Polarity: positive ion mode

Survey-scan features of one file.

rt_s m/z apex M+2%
103 228.969 1.3e2 -
103 326.970 1.2e2 -
110 332.134 6.0e2 4
113 307.080 3.0e2 -
113 613.162 1.2e2 -
116 141.961 1.3e2 -
119 132.102 2.1e2 -
121 121.065 1.9e2 -
124 132.103 2.1e2 -
128 113.965 1.3e2 -
128 158.963 1.8e2 -
131 180.090 1.7e2 -
134 294.101 2.2e3 9
134 667.157 2.1e3 22
134 132.043 1.8e3 -
134 374.059 6.8e2 14
134 747.117 5.3e2 28
134 1040.213 4.4e2 33
134 1094.135 2.9e2 55
134 133.054 2.6e2 -
134 134.047 2.2e2 -
134 960.260 2.1e2 34
134 132.330 1.8e2 -
134 1413.274 1.6e2 -
134 1120.175 1.6e2 -
136 316.003 2.2e2 -
136 691.119 1.6e2 -
136 721.077 1.4e2 -
136 720.069 1.2e2 -
136 590.034 1.2e2 -
136 332.060 1.2e2 -
137 347.015 2.7e2 -
137 427.979 2.0e2 -
139 538.132 6.2e2 -
142 146.062 1.2e2 -
145 226.071 3.8e2 -
146 210.078 2.6e2 -
153 240.052 2.2e2 -
154 120.079 4.8e2 -
154 167.092 1.1e2 -
165 125.024 2.7e2 -
165 282.980 1.2e2 -
189 334.037 1.2e2 -
194 188.071 4.3e2 -
194 205.099 1.9e2 -
200 467.074 1.3e2 -
201 414.162 9.6e2 13
201 252.109 8.5e2 12
201 548.038 1.5e2 -
201 207.057 1.1e3 -
201 369.113 7.2e2 9
201 130.066 3.6e2 -
201 202.128 3.0e2 -
201 862.232 2.8e2 37
201 502.992 2.5e2 38
201 422.028 2.2e2 -
201 817.181 2.1e2 -
201 208.065 1.8e2 -
201 498.175 1.7e2 -
202 422.024 2.3e2 -
206 207.064 1.9e2 -
210 249.088 1.2e2 -
214 279.135 1.5e2 -
220 113.965 1.5e2 -
224 773.223 2.2e2 12
224 741.230 5.9e2 12
224 595.169 1.7e2 -
230 225.074 1.1e3 -
230 664.116 3.7e2 -
230 665.123 3.2e2 -
230 208.073 3.1e2 -
230 441.047 3.1e2 -
230 635.159 3.1e2 -
230 386.121 3.0e2 -
230 827.178 2.6e2 -
230 404.156 2.3e2 -
230 795.241 2.2e2 -
230 790.284 2.0e2 -
230 487.057 1.4e2 -
230 409.110 1.1e2 -
230 440.043 4.0e2 -
230 441.052 2.6e2 -
230 411.089 1.9e2 -
230 387.129 1.9e2 -
230 224.069 1.8e2 -
230 226.081 1.8e2 -
231 224.071 1.9e2 -
233 399.122 5.8e2 -
233 237.070 4.8e2 -
233 160.077 3.3e2 -
233 532.999 1.7e2 -
233 757.228 1.2e2 -
238 207.063 6.3e2 -
238 404.157 4.6e2 -
238 225.077 4.0e2 -
238 440.044 2.5e2 -
238 441.048 1.7e2 -
238 208.072 1.2e2 -
238 418.173 1.2e2 -
239 757.225 1.1e3 12
241 207.139 1.9e2 -
250 172.098 1.8e2 -
256 595.169 6.2e2 9
260 236.182 5.4e2 -
267 399.122 4.5e2 -
267 237.070 4.3e2 -
268 160.076 4.3e2 -
268 130.066 1.6e2 -
268 799.349 1.2e2 -
268 421.021 1.1e2 -
276 579.174 1.1e3 10
276 433.114 6.6e2 -
293 207.054 1.5e3 -
293 698.195 3.2e2 -
293 1074.171 2.5e2 -
293 1415.268 2.5e2 45
293 703.154 1.6e2 -
294 647.129 1.0e3 -
294 340.079 7.1e2 -
294 1075.177 6.3e2 31
294 735.091 5.9e2 27
294 208.073 4.7e2 -
294 1045.216 3.0e2 24
294 341.086 2.9e2 -
294 705.133 2.6e2 -
294 175.040 2.2e2 -
294 225.078 2.0e2 -
294 392.045 1.8e2 -
294 323.076 1.7e2 -
294 703.148 1.6e2 -
294 207.417 1.6e2 -
294 395.011 1.4e2 -
294 679.155 1.3e2 -
294 325.060 1.8e2 -
294 365.046 1.3e2 -
295 350.009 1.5e2 -
298 207.058 1.2e3 -
298 358.114 4.2e2 -
298 395.007 2.3e2 -
298 734.085 2.3e2 -
298 379.045 1.2e2 -
299 325.057 1.5e2 -
299 435.025 3.1e2 -
299 436.027 1.7e2 -
325 575.179 4.6e2 -
344 369.120 1.6e2 -
354 236.115 2.2e2 -
355 398.168 1.1e2 14
386 130.968 1.2e2 -
436 158.963 2.8e2 -
476 158.004 1.2e2 -
535 404.210 1.3e2 -
535 105.071 1.2e2 -
535 387.181 9.6e2 6
537 418.225 2.2e2 -
728 440.358 1.1e2 -
732 440.363 1.4e2 -
733 528.413 1.2e2 -
735 484.388 1.4e2 -
735 528.420 1.3e2 -
737 440.358 1.2e2 -
766 149.025 2.0e2 -
837 614.487 1.1e2 -
840 658.515 1.3e2 -
844 614.490 1.3e2 -
845 570.463 1.3e2 -
847 182.965 1.2e2 -
849 184.987 1.3e2 -
862 526.434 1.2e2 -
863 184.987 1.5e2 -
894 270.281 1.9e2 -
898 282.281 2.2e2 -
899 482.439 1.4e2 -
904 528.422 1.2e2 -
907 141.962 1.1e2 -
908 621.276 4.2e2 -
908 620.268 2.0e2 -
908 143.963 1.7e2 -
908 223.991 1.4e2 -
909 570.464 1.2e2 -
910 496.464 1.3e2 -
913 480.455 1.2e2 -
914 184.988 2.7e2 -
914 141.986 1.3e2 -
915 440.367 1.2e2 -
915 111.017 9.0e2 -
915 111.523 1.9e2 -
917 482.447 1.8e2 -
917 112.017 5.2e2 -
917 139.990 3.3e2 -
917 182.970 1.9e2 -
918 140.998 1.4e2 -
920 496.480 1.6e2 -
921 532.488 1.1e2 -
922 524.517 1.2e2 -
922 100.510 3.0e2 -
922 510.501 1.3e2 -
923 658.528 1.2e2 -
923 110.020 1.2e2 -
923 482.462 1.4e2 -
923 480.458 1.2e2 -
923 492.458 1.2e2 -
924 440.366 1.3e2 -
924 182.972 1.7e2 -
924 494.473 1.6e2 -
924 186.980 1.3e2 -
924 466.431 1.2e2 -
925 614.497 1.4e2 -
925 186.983 1.3e2 -
926 528.424 1.4e2 -
927 524.523 1.4e2 -
929 496.488 1.5e2 -
930 510.497 1.4e2 -
930 532.483 1.2e2 -
932 506.473 1.3e2 -
932 566.562 1.1e2 -
933 496.480 1.8e2 -
933 520.488 1.5e2 -
933 482.473 1.2e2 -
934 508.488 1.7e2 -
934 186.981 1.2e2 -
935 141.963 1.7e2 -
935 496.486 1.6e2 -
936 614.506 1.8e2 -
936 576.554 1.1e2 -
937 480.454 1.3e2 -
938 510.502 1.8e2 -
938 526.436 1.3e2 -
938 550.535 1.6e2 -
938 576.550 1.4e2 -
938 552.547 1.2e2 -
941 496.480 1.7e2 -
941 532.488 1.1e2 -
943 338.344 1.4e2 -
944 536.519 2.0e2 -
944 548.519 1.6e2 -
944 574.538 1.3e2 -
945 552.552 1.5e2 -
945 586.502 1.2e2 -
946 534.504 1.8e2 -
946 494.464 1.3e2 -
946 572.475 1.7e2 -
947 546.504 1.3e2 -
947 141.964 1.7e2 -
947 560.519 1.3e2 -
948 537.519 1.2e2 -
948 522.503 1.8e2 -
948 440.368 1.8e2 -
948 562.535 1.7e2 -
949 548.519 1.8e2 -
949 574.534 1.4e2 -
950 550.532 1.9e2 -
951 550.536 2.0e2 -
951 588.554 1.2e2 -
951 424.370 1.2e2 -
951 408.932 1.7e2 -
951 534.504 1.7e2 -
951 395.224 1.7e2 -
951 594.599 1.2e2 -
951 526.539 1.1e2 -
952 570.473 1.8e2 -
952 141.962 1.4e2 -
952 551.534 1.3e2 -
952 406.933 1.2e2 -
952 590.566 1.4e2 -
952 498.400 1.2e2 -
953 556.456 1.1e2 -
954 526.439 1.5e2 -
954 542.442 1.1e2 -
954 510.505 1.6e2 -
954 658.520 1.3e2 -
954 588.546 1.3e2 -
955 578.567 1.7e2 -
955 604.582 1.3e2 -
955 606.596 1.2e2 -
955 506.468 1.2e2 -
955 614.511 1.9e2 -
955 445.334 1.3e2 -
956 454.381 1.4e2 -
957 480.447 1.1e2 -
958 529.426 1.2e2 -
958 590.566 1.6e2 -
958 496.481 1.3e2 -
959 551.537 1.2e2 -
959 614.507 1.8e2 -
960 576.552 1.6e2 -
960 568.577 1.2e2 -
960 594.600 1.2e2 -
961 564.550 2.0e2 -
961 556.455 1.2e2 -
961 702.552 1.1e2 -
962 510.499 1.5e2 -
962 540.550 1.3e2 -
963 532.452 1.9e2 -
963 284.297 1.7e2 -
963 576.548 1.6e2 -
963 531.420 2.7e2 -
963 592.582 1.4e2 -
963 401.292 1.4e2 -
963 574.530 1.2e2 -
964 524.517 2.0e2 -
964 548.518 1.7e2 -
964 454.383 1.5e2 -
964 542.444 1.2e2 -
965 311.317 2.1e2 -
965 658.522 1.4e2 -
965 498.406 1.3e2 -
965 529.424 1.2e2 -
965 310.310 7.9e2 -
965 550.532 1.9e2 -
965 538.534 1.9e2 -
965 570.467 1.7e2 -
966 600.515 1.5e2 -
966 534.494 1.4e2 -
967 573.481 1.3e2 -
968 554.564 1.3e2 -
968 618.592 1.3e2 -
968 572.470 1.8e2 -
968 578.567 1.6e2 -
968 592.579 1.5e2 -
969 586.502 1.4e2 -
969 580.580 1.6e2 -
969 526.435 1.6e2 -
969 604.574 1.4e2 -
970 602.560 1.3e2 -
971 562.529 1.6e2 -
971 614.509 1.9e2 -
972 445.328 1.4e2 -
972 498.410 1.2e2 -
972 606.588 1.2e2 -
973 494.465 1.2e2 -
974 336.324 2.2e2 -
974 600.507 1.5e2 -
974 423.356 1.2e2 -
974 485.391 1.2e2 -
975 580.584 1.4e2 -
975 531.438 1.4e2 -
976 604.579 1.3e2 -
976 538.527 1.4e2 -
976 366.320 1.1e2 -
977 572.460 1.6e2 -
977 441.367 1.2e2 -
978 628.201 2.0e2 55
978 552.547 1.7e2 -
979 594.595 1.4e2 -
979 534.498 1.2e2 -
979 357.265 1.1e2 -
979 697.445 1.6e2 -
980 600.517 1.4e2 -
980 614.500 1.9e2 -
980 438.389 1.4e2 -
981 592.586 1.3e2 -
981 379.307 1.3e2 -
981 452.407 1.2e2 -
982 607.294 3.1e3 10
982 606.288 1.0e3 -
982 580.577 1.5e2 -
983 920.704 1.6e2 -
984 484.389 2.5e2 -
984 410.356 1.6e2 -
984 482.413 1.5e2 -
984 592.574 1.4e2 -
985 536.517 1.5e2 -
985 522.498 1.3e2 -
985 876.671 1.8e2 -
985 606.598 1.1e2 -
986 578.569 1.4e2 -
986 881.630 1.3e2 -
986 832.646 2.5e2 26
986 615.510 1.2e2 -
987 482.425 1.7e2 -
987 837.600 1.5e2 29
988 628.539 1.2e2 -
988 789.621 1.5e2 -
988 524.506 1.5e2 -
988 538.531 1.4e2 -
989 454.379 1.6e2 -
989 482.415 1.6e2 -
989 424.374 1.5e2 -
990 788.619 2.9e2 -
990 522.496 1.3e2 -
990 749.546 1.4e2 -
991 744.590 3.7e2 -
991 576.544 1.4e2 -
991 512.419 1.3e2 -
991 496.457 1.2e2 -
991 586.504 1.1e2 -
992 700.567 4.5e2 31
992 562.534 1.4e2 -
993 536.508 1.2e2 -
993 447.322 3.6e2 -
993 705.525 1.3e2 -
993 531.433 1.2e2 -
993 615.499 1.1e2 -
994 357.262 1.1e2 -
995 656.540 4.6e2 42
995 101.071 4.3e2 -
995 661.501 1.3e2 -
995 522.498 1.2e2 -
996 612.512 4.3e2 52
